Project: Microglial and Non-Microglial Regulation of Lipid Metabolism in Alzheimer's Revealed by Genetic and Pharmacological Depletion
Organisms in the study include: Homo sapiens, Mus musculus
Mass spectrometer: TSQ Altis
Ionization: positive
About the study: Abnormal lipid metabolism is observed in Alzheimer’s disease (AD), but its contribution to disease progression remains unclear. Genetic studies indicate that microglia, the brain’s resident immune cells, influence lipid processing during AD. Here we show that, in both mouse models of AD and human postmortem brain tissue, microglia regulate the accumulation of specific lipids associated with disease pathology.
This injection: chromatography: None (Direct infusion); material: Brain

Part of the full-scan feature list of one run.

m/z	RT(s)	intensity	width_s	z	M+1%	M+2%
514.8	4	3.1e5	10	-	-	-
581.8	4	3.8e5	6	-	-	-
626.9	5	5.4e5	2	-	-	-
556.0	5	4.5e5	12	-	-	-
720.2	5	4.4e5	7	-	-	-
586.0	5	3.2e5	6	-	-	-
594.8	5	7.2e5	4	-	-	-
577.5	5	4.5e5	6	-	-	-
550.0	5	4.3e5	11	-	-	-
602.7	5	3.1e5	4	-	-	-
750.1	6	5.3e5	3	-	-	-
654.3	6	3.9e5	17	-	-	-
593.5	6	3.6e5	6	-	-	-
726.1	6	3.3e5	6	-	-	-
859.6	6	3.9e5	12	-	-	-
925.0	6	3.5e5	13	-	-	-
963.4	7	3.3e5	4	-	-	-
927.8	7	3.2e5	15	-	-	-
559.0	7	5.5e5	15	-	-	-
874.7	7	5.3e5	11	-	-	-
598.3	7	3.6e5	6	-	-	-
980.5	7	3.2e5	7	-	-	-
624.9	8	5.9e5	11	-	-	-
510.1	8	5.2e5	13	-	-	-
915.2	8	4.3e5	6	-	-	-
559.6	8	4.2e5	10	-	-	-
599.0	8	4.2e5	4	-	-	-
620.7	8	3.9e5	10	-	-	-
959.9	8	3.8e5	4	-	-	-
896.0	8	3.4e5	5	-	-	-
510.9	8	4.6e5	17	-	-	-
570.4	8	4.5e5	36	-	-	-
884.7	8	3.5e5	7	-	-	-
838.2	9	5.5e5	6	-	-	-
823.3	9	3.7e5	5	-	-	-
656.8	9	3.7e5	5	-	-	-
985.6	9	3.3e5	4	-	-	-
869.4	9	3.1e5	14	-	-	-
649.8	9	4.5e5	7	-	-	-
953.5	9	4.3e5	6	-	-	-
677.1	9	4.3e5	5	-	-	-
552.5	9	4.2e5	7	-	-	-
881.6	9	3.8e5	8	-	-	-
888.9	9	3.2e5	6	-	-	-
804.8	10	5.6e5	4	-	-	-
675.9	10	4.3e5	22	-	-	-
913.7	10	3.9e5	19	-	-	-
610.7	10	3.9e5	12	-	-	-
950.6	10	3.8e5	24	-	-	-
926.5	10	3.7e5	19	-	-	-
908.1	10	3.5e5	7	-	-	-
619.1	10	3.5e5	5	-	-	-
876.9	10	3.3e5	9	-	-	-
745.3	10	6.0e5	2	-	-	-
945.0	10	5.1e5	3	-	-	-
904.1	10	4.7e5	5	-	-	-
869.8	10	4.6e5	9	-	-	-
903.1	10	4.5e5	4	-	-	-
921.5	10	4.2e5	22	-	-	-
905.5	10	3.8e5	27	1	81	-
642.4	10	3.8e5	12	-	-	-
599.9	10	3.7e5	14	-	-	-
557.4	10	3.6e5	12	-	-	-
913.2	10	3.6e5	7	-	-	-
890.1	10	3.5e5	8	-	-	-
956.4	10	3.2e5	14	-	-	-
779.9	11	5.6e5	5	-	-	-
710.4	11	5.0e5	10	-	-	-
653.6	11	3.9e5	10	-	-	-
717.2	11	3.7e5	5	-	-	-
621.5	11	3.7e5	18	-	-	-
843.2	11	3.5e5	5	-	-	-
942.2	11	3.3e5	6	-	-	-
977.2	11	3.3e5	6	-	-	-
585.8	11	3.1e5	3	-	-	-
599.1	11	4.4e5	5	-	-	-
952.4	11	3.5e5	13	-	-	-
533.9	11	3.5e5	12	-	-	-
612.2	11	3.4e5	8	-	-	-
959.2	11	3.2e5	12	-	-	-
901.2	12	4.3e5	7	-	-	-
673.8	12	3.9e5	9	-	-	-
609.8	12	3.5e5	10	-	-	-
989.6	12	3.2e5	22	-	-	-
964.7	12	3.1e5	21	-	-	-
662.6	12	4.7e5	21	-	-	-
531.6	12	4.3e5	6	-	-	-
837.0	12	4.1e5	8	-	-	-
707.7	12	3.8e5	16	-	-	-
881.9	12	3.8e5	7	-	-	-
846.0	12	3.7e5	4	-	-	-
544.5	12	3.4e5	5	-	-	-
908.6	12	3.4e5	8	1	90	-
895.0	12	3.3e5	5	-	-	-
941.8	12	3.3e5	7	-	-	-
900.6	13	6.6e5	5	-	-	-
902.6	13	6.4e5	6	-	-	-
613.6	13	5.6e5	5	-	-	-
661.8	13	5.3e5	6	-	-	-
854.7	13	4.5e5	5	-	-	-
